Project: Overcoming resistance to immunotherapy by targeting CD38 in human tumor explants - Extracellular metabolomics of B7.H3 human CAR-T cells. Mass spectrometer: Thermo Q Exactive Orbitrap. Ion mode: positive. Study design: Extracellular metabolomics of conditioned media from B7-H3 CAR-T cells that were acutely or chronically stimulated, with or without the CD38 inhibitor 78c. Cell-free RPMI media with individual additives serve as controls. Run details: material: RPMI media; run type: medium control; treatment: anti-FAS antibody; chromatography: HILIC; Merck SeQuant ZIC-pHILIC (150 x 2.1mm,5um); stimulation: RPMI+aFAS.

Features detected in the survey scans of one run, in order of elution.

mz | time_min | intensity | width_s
257.150 | 4.38 | 3.2e5 | 16
173.092 | 4.38 | 3.0e5 | 12
353.289 | 4.38 | 2.7e5 | 8
258.133 | 4.38 | 2.6e5 | 16
244.118 | 4.40 | 8.6e5 | 17
353.087 | 4.40 | 6.5e5 | 14
187.072 | 4.40 | 4.6e5 | 13
661.236 | 4.40 | 3.7e5 | 12
323.095 | 4.40 | 3.4e5 | 15
398.084 | 4.40 | 2.8e5 | 17
134.027 | 4.42 | 1.7e6 | 17
353.140 | 4.42 | 1.7e6 | 25
184.097 | 4.42 | 1.3e6 | 13
173.064 | 4.42 | 1.1e6 | 15
91.054 | 4.42 | 8.9e5 | 22
221.092 | 4.42 | 5.3e5 | 20
356.125 | 4.42 | 4.2e5 | 16
91.053 | 4.42 | 4.0e5 | 16
352.937 | 4.42 | 3.9e5 | 28
134.071 | 4.42 | 3.9e5 | 18
84.044 | 4.42 | 3.8e5 | 22
139.042 | 4.42 | 2.9e5 | 9
597.206 | 4.44 | 2.3e6 | 8
727.209 | 4.44 | 1.9e6 | 20
353.099 | 4.44 | 1.7e6 | 10
324.092 | 4.44 | 1.3e6 | 15
467.196 | 4.44 | 1.3e6 | 13
353.146 | 4.44 | 8.3e5 | 17
392.076 | 4.44 | 7.7e5 | 23
166.050 | 4.44 | 7.3e5 | 10
246.114 | 4.44 | 7.2e5 | 17
100.112 | 4.44 | 3.5e5 | 26
419.063 | 4.44 | 2.6e5 | 31
137.082 | 4.46 | 2.2e6 | 5
397.081 | 4.46 | 1.7e6 | 58
136.087 | 4.46 | 1.6e6 | 5
164.082 | 4.46 | 6.7e5 | 13
153.066 | 4.46 | 6.5e5 | 30
267.109 | 4.46 | 4.8e5 | 15
137.071 | 4.46 | 4.2e5 | 8
309.108 | 4.46 | 4.1e5 | 16
465.133 | 4.46 | 2.7e5 | 21
168.069 | 4.46 | 2.6e5 | 42
550.198 | 4.47 | 1.2e6 | 12
198.078 | 4.47 | 8.5e5 | 7
261.108 | 4.47 | 7.8e5 | 18
123.040 | 4.47 | 7.4e5 | 87
359.175 | 4.47 | 5.0e5 | 9
220.043 | 4.47 | 2.8e5 | 13
333.177 | 4.49 | 9.9e5 | 20
148.039 | 4.49 | 3.3e5 | 6
96.044 | 4.49 | 2.9e5 | 13
409.176 | 4.49 | 2.6e5 | 7
114.059 | 4.51 | 1.3e6 | 18
73.076 | 4.53 | 2.0e6 | 6
437.149 | 4.53 | 1.9e6 | 12
137.082 | 4.53 | 1.8e6 | 10
200.092 | 4.53 | 1.1e6 | 51
163.098 | 4.53 | 1.0e6 | 8
198.080 | 4.53 | 7.3e5 | 10
99.043 | 4.53 | 3.1e5 | 14
203.082 | 4.53 | 3.0e5 | 27
195.124 | 4.53 | 2.8e5 | 6
154.109 | 4.53 | 2.7e5 | 8
355.063 | 4.55 | 9.3e5 | 9
114.051 | 4.55 | 7.1e5 | 14
267.078 | 4.55 | 5.9e5 | 48
109.076 | 4.55 | 4.1e5 | 18
146.118 | 4.57 | 1.5e6 | 24
114.074 | 4.57 | 1.5e6 | 15
198.097 | 4.57 | 7.9e5 | 26
214.071 | 4.57 | 6.4e5 | 20
275.139 | 4.57 | 5.1e5 | 28
441.198 | 4.57 | 4.4e5 | 16
330.144 | 4.57 | 4.0e5 | 30
352.198 | 4.57 | 3.9e5 | 18
184.061 | 4.57 | 3.6e5 | 23
114.034 | 4.59 | 2.5e6 | 14
198.078 | 4.59 | 9.5e5 | 28
488.158 | 4.59 | 4.7e5 | 15
139.070 | 4.59 | 4.7e5 | 14
228.122 | 4.61 | 1.9e6 | 13
158.030 | 4.61 | 2.7e5 | 10
166.073 | 4.63 | 2.9e6 | 17
423.189 | 4.63 | 8.6e5 | 21
392.288 | 4.63 | 5.3e5 | 10
168.150 | 4.63 | 2.9e5 | 40
86.071 | 4.65 | 2.6e6 | 16
199.085 | 4.65 | 1.4e6 | 41
152.022 | 4.65 | 5.4e5 | 14
129.066 | 4.65 | 4.5e5 | 23
291.640 | 4.65 | 3.3e5 | 7
249.107 | 4.65 | 3.3e5 | 9
114.057 | 4.67 | 1.1e6 | 6
468.183 | 4.67 | 7.4e5 | 18
283.122 | 4.67 | 3.4e5 | 18
114.099 | 4.69 | 2.4e6 | 14
289.055 | 4.69 | 1.1e6 | 25
115.073 | 4.69 | 6.9e5 | 13
312.150 | 4.69 | 6.0e5 | 15
339.141 | 4.70 | 1.8e6 | 11
278.087 | 4.70 | 1.6e6 | 16
144.081 | 4.70 | 1.5e6 | 5
114.057 | 4.70 | 7.4e5 | 16
359.158 | 4.70 | 7.1e5 | 17
231.149 | 4.70 | 6.3e5 | 29
128.034 | 4.70 | 3.6e5 | 15
194.081 | 4.70 | 3.2e5 | 12
237.087 | 4.72 | 9.9e5 | 15
215.139 | 4.72 | 9.3e5 | 24
469.195 | 4.72 | 7.6e5 | 11
407.214 | 4.72 | 3.5e5 | 6
219.136 | 4.72 | 2.9e5 | 24
241.155 | 4.74 | 2.7e6 | 22
114.037 | 4.74 | 1.8e6 | 6
322.176 | 4.74 | 5.6e5 | 9
166.078 | 4.76 | 3.0e6 | 9
226.082 | 4.76 | 1.9e6 | 17
91.054 | 4.76 | 1.2e6 | 8
163.098 | 4.76 | 6.4e5 | 7
729.207 | 4.76 | 3.3e5 | 25
292.118 | 4.76 | 3.1e5 | 29
469.177 | 4.76 | 3.0e5 | 9
437.149 | 4.78 | 2.4e6 | 6
307.112 | 4.78 | 2.1e6 | 46
137.082 | 4.78 | 1.6e6 | 7
140.082 | 4.78 | 1.5e6 | 6
170.093 | 4.78 | 1.2e6 | 16
189.070 | 4.78 | 8.9e5 | 16
151.098 | 4.78 | 8.2e5 | 9
298.114 | 4.78 | 6.8e5 | 15
123.067 | 4.78 | 6.0e5 | 6
128.082 | 4.78 | 5.7e5 | 6
350.121 | 4.78 | 5.2e5 | 41
176.071 | 4.78 | 4.0e5 | 9
615.230 | 4.78 | 3.7e5 | 11
155.107 | 4.78 | 2.8e5 | 13
597.206 | 4.80 | 1.3e6 | 17
166.145 | 4.80 | 1.1e6 | 8
120.047 | 4.80 | 1.0e6 | 6
181.080 | 4.80 | 4.8e5 | 45
353.296 | 4.80 | 4.0e5 | 14
114.037 | 4.82 | 2.6e6 | 20
377.105 | 4.82 | 5.4e5 | 56
312.126 | 4.82 | 5.0e5 | 32
222.080 | 4.82 | 4.9e5 | 34
199.117 | 4.82 | 4.0e5 | 16
687.214 | 4.82 | 3.8e5 | 24
309.108 | 4.82 | 3.5e5 | 25
256.101 | 4.82 | 3.2e5 | 7
353.094 | 4.84 | 2.5e6 | 48
174.058 | 4.84 | 1.8e6 | 24
120.088 | 4.84 | 1.2e6 | 17
706.228 | 4.84 | 9.8e5 | 24
253.131 | 4.84 | 6.3e5 | 11
91.736 | 4.84 | 3.9e5 | 21
727.209 | 4.86 | 2.4e6 | 24
230.158 | 4.86 | 7.2e5 | 17
191.090 | 4.86 | 7.0e5 | 17
332.112 | 4.86 | 6.0e5 | 46
454.135 | 4.86 | 3.4e5 | 8
121.078 | 4.88 | 2.3e6 | 15
550.198 | 4.88 | 2.1e6 | 17
77.039 | 4.88 | 1.7e6 | 10
210.050 | 4.88 | 1.6e6 | 20
325.154 | 4.88 | 1.4e6 | 31
148.076 | 4.88 | 1.2e6 | 18
518.196 | 4.88 | 1.1e6 | 18
347.083 | 4.88 | 1.1e6 | 7
404.218 | 4.88 | 9.4e5 | 22
108.053 | 4.88 | 7.3e5 | 9
481.175 | 4.88 | 6.5e5 | 24
104.062 | 4.88 | 6.4e5 | 9
175.117 | 4.88 | 6.2e5 | 15
201.087 | 4.88 | 6.0e5 | 16
79.054 | 4.88 | 5.4e5 | 17
172.080 | 4.88 | 4.5e5 | 18
96.056 | 4.88 | 4.3e5 | 24
93.070 | 4.88 | 4.0e5 | 20
444.126 | 4.88 | 3.7e5 | 16
220.043 | 4.88 | 3.7e5 | 8
412.170 | 4.88 | 3.7e5 | 14
313.176 | 4.88 | 3.1e5 | 36
705.226 | 4.90 | 2.1e6 | 24
119.073 | 4.90 | 1.2e6 | 20
326.125 | 4.90 | 5.0e5 | 32
353.139 | 4.91 | 2.2e6 | 28
311.123 | 4.91 | 2.2e6 | 28
128.053 | 4.91 | 1.7e6 | 26
166.074 | 4.91 | 1.1e6 | 24
121.065 | 4.91 | 1.1e6 | 16
217.064 | 4.91 | 7.8e5 | 26
102.047 | 4.91 | 7.7e5 | 16
152.108 | 4.91 | 7.6e5 | 20
207.113 | 4.93 | 2.7e6 | 20
166.096 | 4.93 | 2.6e6 | 17
250.092 | 4.93 | 2.4e6 | 31
166.143 | 4.93 | 1.8e6 | 10
353.135 | 4.93 | 1.7e6 | 21
263.121 | 4.93 | 1.0e6 | 28
145.084 | 4.93 | 9.8e5 | 21
728.210 | 4.93 | 9.5e5 | 22
177.103 | 4.93 | 7.3e5 | 15
120.089 | 4.93 | 6.8e5 | 15
174.113 | 4.93 | 5.7e5 | 28
91.054 | 4.95 | 1.9e6 | 17
166.098 | 4.95 | 1.5e6 | 14
120.116 | 4.95 | 1.2e6 | 15
377.094 | 4.95 | 9.7e5 | 29
395.127 | 4.95 | 6.9e5 | 8
192.102 | 4.95 | 5.0e5 | 32
164.067 | 4.95 | 4.6e5 | 11
88.278 | 4.95 | 4.5e5 | 28
176.092 | 4.95 | 4.3e5 | 33
105.070 | 4.97 | 7.1e5 | 17
122.071 | 4.97 | 5.8e5 | 16
126.055 | 4.97 | 5.0e5 | 8
101.071 | 4.97 | 4.6e5 | 16
149.082 | 4.97 | 4.4e5 | 9
353.292 | 4.97 | 4.1e5 | 25
151.098 | 4.97 | 3.9e5 | 8
169.084 | 4.97 | 3.6e5 | 17
397.132 | 4.97 | 2.7e5 | 9
393.069 | 4.99 | 5.3e5 | 26
182.081 | 4.99 | 5.0e5 | 17
143.082 | 4.99 | 3.0e5 | 24
120.046 | 5.01 | 9.7e5 | 8
268.133 | 5.01 | 9.5e5 | 18
186.076 | 5.01 | 8.9e5 | 17
329.093 | 5.01 | 5.8e5 | 44
157.061 | 5.01 | 3.8e5 | 14
129.066 | 5.01 | 3.1e5 | 28
166.144 | 5.03 | 1.1e6 | 8
392.076 | 5.03 | 7.9e5 | 24
234.149 | 5.03 | 7.3e5 | 29
189.124 | 5.03 | 7.3e5 | 45
128.107 | 5.03 | 4.4e5 | 31
326.158 | 5.03 | 4.2e5 | 8
259.137 | 5.03 | 3.9e5 | 23
226.180 | 5.03 | 3.8e5 | 17
367.139 | 5.03 | 3.1e5 | 9
325.122 | 5.05 | 2.6e6 | 44
398.128 | 5.05 | 7.4e5 | 17
278.149 | 5.05 | 7.2e5 | 22
172.080 | 5.05 | 4.6e5 | 18
256.101 | 5.05 | 4.0e5 | 29
130.050 | 5.05 | 3.3e5 | 11
392.182 | 5.05 | 2.8e5 | 10
214.091 | 5.07 | 1.0e6 | 25
320.151 | 5.07 | 7.8e5 | 10
357.118 | 5.07 | 4.0e5 | 10
160.061 | 5.07 | 3.9e5 | 22
347.137 | 5.09 | 7.7e5 | 21
158.093 | 5.09 | 6.9e5 | 30
294.172 | 5.09 | 6.6e5 | 18
290.087 | 5.09 | 6.0e5 | 40
615.230 | 5.09 | 4.8e5 | 13
156.066 | 5.09 | 3.3e5 | 26
99.055 | 5.09 | 3.3e5 | 15
462.141 | 5.09 | 3.2e5 | 7
189.074 | 5.11 | 1.5e6 | 13
139.098 | 5.11 | 1.1e6 | 14
347.103 | 5.11 | 5.5e5 | 23
198.079 | 5.11 | 4.2e5 | 12
505.243 | 5.11 | 3.4e5 | 12
155.107 | 5.11 | 2.7e5 | 23
231.098 | 5.13 | 1.8e6 | 16
230.139 | 5.13 | 1.8e6 | 33
242.114 | 5.13 | 6.0e5 | 18
412.129 | 5.13 | 5.5e5 | 18
179.093 | 5.13 | 4.5e5 | 21
261.108 | 5.13 | 4.4e5 | 20
276.160 | 5.13 | 3.1e5 | 16
283.140 | 5.13 | 3.0e5 | 21
137.039 | 5.14 | 7.4e5 | 14
140.082 | 5.14 | 6.7e5 | 13
204.087 | 5.14 | 5.4e5 | 21
152.082 | 5.14 | 4.5e5 | 15
437.149 | 5.14 | 3.3e5 | 7
175.098 | 5.14 | 2.8e5 | 13
252.034 | 5.14 | 2.7e5 | 16
316.137 | 5.16 | 2.8e6 | 38
173.045 | 5.16 | 1.3e6 | 21
510.227 | 5.16 | 6.8e5 | 7
156.051 | 5.16 | 6.0e5 | 20
458.200 | 5.16 | 5.9e5 | 10
376.177 | 5.16 | 5.7e5 | 10
207.072 | 5.16 | 5.4e5 | 14
248.094 | 5.16 | 5.3e5 | 20
358.167 | 5.16 | 5.1e5 | 8
254.141 | 5.16 | 4.8e5 | 10
220.082 | 5.16 | 4.7e5 | 21
186.160 | 5.16 | 4.4e5 | 67
231.044 | 5.16 | 4.4e5 | 15
75.044 | 5.16 | 3.5e5 | 9
457.204 | 5.16 | 3.4e5 | 7
174.081 | 5.16 | 3.3e5 | 11
170.118 | 5.16 | 2.8e5 | 22
354.174 | 5.16 | 2.7e5 | 10
400.245 | 5.16 | 2.7e5 | 12
245.114 | 5.16 | 2.6e5 | 17
258.134 | 5.18 | 2.5e6 | 30
137.040 | 5.18 | 1.6e6 | 11
409.185 | 5.18 | 1.4e6 | 16
155.034 | 5.18 | 1.1e6 | 18
175.077 | 5.18 | 1.0e6 | 16
234.077 | 5.18 | 1.0e6 | 17
144.066 | 5.18 | 9.4e5 | 26
214.074 | 5.18 | 8.6e5 | 11
393.192 | 5.18 | 8.1e5 | 20
185.092 | 5.18 | 7.3e5 | 14
314.107 | 5.18 | 5.3e5 | 17
118.067 | 5.18 | 5.1e5 | 10
132.065 | 5.18 | 5.0e5 | 14
312.095 | 5.18 | 4.8e5 | 15
202.180 | 5.18 | 4.6e5 | 24
408.188 | 5.18 | 3.9e5 | 14
283.122 | 5.18 | 3.4e5 | 28
137.055 | 5.18 | 3.3e5 | 11
144.138 | 5.18 | 3.3e5 | 24
126.055 | 5.18 | 3.1e5 | 23
180.102 | 5.18 | 3.1e5 | 12
260.044 | 5.18 | 2.9e5 | 17
112.084 | 5.18 | 2.7e5 | 18
288.092 | 5.18 | 2.7e5 | 14
210.088 | 5.18 | 2.6e5 | 20
120.066 | 5.20 | 2.7e6 | 14
414.121 | 5.20 | 2.7e6 | 18
209.118 | 5.20 | 2.6e6 | 14
413.125 | 5.20 | 2.1e6 | 18
142.067 | 5.20 | 2.0e6 | 15
292.125 | 5.20 | 2.0e6 | 16
101.041 | 5.20 | 1.7e6 | 14
157.067 | 5.20 | 1.7e6 | 15
228.196 | 5.20 | 1.1e6 | 41
123.081 | 5.20 | 8.3e5 | 10
242.284 | 5.20 | 6.2e5 | 7
172.116 | 5.20 | 5.1e5 | 63
100.044 | 5.20 | 3.6e5 | 16
240.143 | 5.20 | 3.5e5 | 22
126.060 | 5.20 | 2.9e5 | 14
235.044 | 5.20 | 2.7e5 | 10
142.086 | 5.20 | 2.6e5 | 9
130.159 | 5.22 | 3.0e6 | 32
192.092 | 5.22 | 1.6e6 | 14
509.219 | 5.22 | 1.5e6 | 56
128.071 | 5.22 | 1.5e6 | 24
308.155 | 5.22 | 1.3e6 | 14
262.165 | 5.22 | 1.2e6 | 22
273.084 | 5.22 | 9.4e5 | 11
315.103 | 5.22 | 8.9e5 | 10
200.055 | 5.22 | 8.7e5 | 18
240.109 | 5.22 | 7.1e5 | 10
95.061 | 5.22 | 6.2e5 | 22
137.088 | 5.22 | 5.8e5 | 9
145.048 | 5.22 | 5.3e5 | 16
319.043 | 5.22 | 5.0e5 | 12
136.087 | 5.22 | 5.0e5 | 13
123.067 | 5.22 | 4.1e5 | 13
163.098 | 5.22 | 4.1e5 | 10
172.097 | 5.22 | 4.0e5 | 24
124.057 | 5.22 | 3.5e5 | 16
214.144 | 5.22 | 3.5e5 | 18
203.103 | 5.22 | 3.5e5 | 20
201.074 | 5.22 | 3.5e5 | 14
127.087 | 5.22 | 3.5e5 | 24
181.109 | 5.22 | 3.2e5 | 16
195.077 | 5.22 | 3.1e5 | 14
411.185 | 5.22 | 3.1e5 | 13
212.128 | 5.22 | 3.0e5 | 29
187.144 | 5.22 | 2.8e5 | 17
152.071 | 5.22 | 2.7e5 | 23
100.076 | 5.22 | 2.6e5 | 23
228.098 | 5.24 | 2.7e6 | 11
104.071 | 5.24 | 2.4e6 | 24
364.136 | 5.24 | 1.1e6 | 11
248.149 | 5.24 | 9.7e5 | 37
168.063 | 5.24 | 5.9e5 | 10
291.119 | 5.24 | 5.9e5 | 17
178.073 | 5.24 | 5.7e5 | 15
513.159 | 5.24 | 5.0e5 | 16
388.125 | 5.24 | 4.9e5 | 13
511.138 | 5.24 | 4.3e5 | 14
237.196 | 5.24 | 3.9e5 | 28
102.055 | 5.24 | 3.5e5 | 26
455.189 | 5.24 | 3.4e5 | 9
174.076 | 5.24 | 3.3e5 | 17
144.051 | 5.24 | 3.3e5 | 14
183.069 | 5.24 | 3.0e5 | 14
84.064 | 5.24 | 3.0e5 | 44
392.065 | 5.24 | 2.7e5 | 15
190.108 | 5.26 | 1.5e6 | 53
127.056 | 5.26 | 1.2e6 | 16
261.041 | 5.26 | 6.1e5 | 20
109.101 | 5.26 | 4.6e5 | 28
110.035 | 5.26 | 4.3e5 | 21
168.139 | 5.26 | 4.3e5 | 29
128.082 | 5.26 | 3.3e5 | 21
113.048 | 5.26 | 3.2e5 | 10
302.104 | 5.26 | 2.6e5 | 13
